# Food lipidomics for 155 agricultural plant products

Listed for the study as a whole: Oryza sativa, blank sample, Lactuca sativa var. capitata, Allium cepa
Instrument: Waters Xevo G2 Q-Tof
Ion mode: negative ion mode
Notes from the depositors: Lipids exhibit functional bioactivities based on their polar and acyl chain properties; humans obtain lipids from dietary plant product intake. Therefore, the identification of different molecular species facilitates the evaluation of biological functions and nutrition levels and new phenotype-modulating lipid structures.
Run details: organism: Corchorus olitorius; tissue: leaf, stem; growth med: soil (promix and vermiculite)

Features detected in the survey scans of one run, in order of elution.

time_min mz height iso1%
9.02 101.933 2.5e2 -
9.02 199.807 3.4e2 -
9.02 691.447 3.0e2 -
9.03 756.442 2.5e2 -
9.03 107.023 4.0e2 -
9.03 694.462 3.8e2 -
9.03 187.942 3.0e2 -
9.03 137.007 2.6e2 -
9.03 780.443 2.2e2 -
9.04 139.007 2.7e2 -
9.04 322.713 4.6e2 -
9.04 694.451 4.5e2 -
9.04 692.446 2.4e2 -
9.04 121.041 2.2e2 -
9.05 673.484 5.1e2 -
9.06 299.205 5.3e2 -
9.06 938.538 4.0e2 -
9.06 732.452 2.8e2 -
9.06 758.469 1.9e2 -
9.08 257.825 2.7e2 -
9.08 144.882 4.3e2 -
9.08 691.436 4.1e2 -
9.08 952.523 2.5e2 -
9.09 756.441 4.1e2 -
9.09 221.844 2.2e2 -
9.11 195.811 6.2e2 -
9.11 134.036 3.3e2 -
9.11 146.961 5.0e2 -
9.11 320.714 4.0e2 -
9.11 157.931 2.0e2 -
9.12 135.048 2.0e2 -
9.13 159.973 2.1e2 -
9.13 106.035 2.4e2 -
9.13 692.447 4.5e2 -
9.14 123.056 3.6e2 -
9.15 219.848 5.3e2 -
9.15 142.882 3.4e2 -
9.15 199.802 4.2e2 -
9.16 754.422 2.3e2 -
9.16 755.427 2.1e2 -
9.16 320.717 2.6e2 -
9.16 138.026 1.9e2 -
9.16 148.050 2.7e2 -
9.16 698.484 2.6e2 -
9.17 221.844 2.4e2 -
9.18 136.048 2.1e2 -
9.18 101.933 2.3e2 -
9.19 670.451 5.1e2 -
9.19 758.466 4.4e2 -
9.19 951.515 2.4e2 -
9.19 146.969 5.2e2 -
9.19 322.712 2.8e2 -
9.19 697.477 7.0e2 34
9.19 299.202 6.4e2 25
9.19 265.148 2.6e2 -
9.19 137.011 1.9e2 -
9.20 197.811 6.6e2 -
9.20 937.539 3.8e2 -
9.20 699.489 2.8e2 -
9.20 672.471 5.7e2 -
9.20 146.964 3.8e2 -
9.20 159.976 2.2e2 -
9.21 219.844 3.8e2 -
9.21 673.482 4.3e2 -
9.21 157.053 2.1e2 -
9.21 754.445 3.7e2 -
9.21 318.716 2.3e2 -
9.22 938.534 3.6e2 -
9.22 134.897 2.1e2 -
9.22 136.054 2.0e2 -
9.22 299.205 4.9e2 -
9.23 121.037 3.2e2 -
9.23 767.416 3.0e2 -
9.23 134.039 1.9e2 -
9.23 123.057 2.6e2 -
9.23 187.939 2.2e2 -
9.24 756.460 3.8e2 -
9.24 195.810 4.9e2 -
9.24 758.462 3.5e2 -
9.24 159.975 3.1e2 -
9.24 754.420 2.7e2 -
9.24 802.558 2.2e2 -
9.25 116.929 2.0e2 -
9.25 124.052 1.9e2 -
9.26 670.459 6.9e2 -
9.26 697.486 5.5e2 28
9.26 322.713 2.5e2 -
9.26 257.816 2.5e2 -
9.27 106.043 1.9e2 -
9.27 975.808 6.4e2 -
9.27 219.845 3.5e2 -
9.27 485.291 2.5e2 -
9.27 795.393 2.0e2 -
9.28 974.812 6.7e2 68
9.28 319.228 3.1e2 -
9.28 119.946 2.0e2 -
9.29 734.459 4.1e2 32
9.29 769.435 2.5e2 -
9.29 951.515 2.6e2 -
9.29 691.441 4.2e2 -
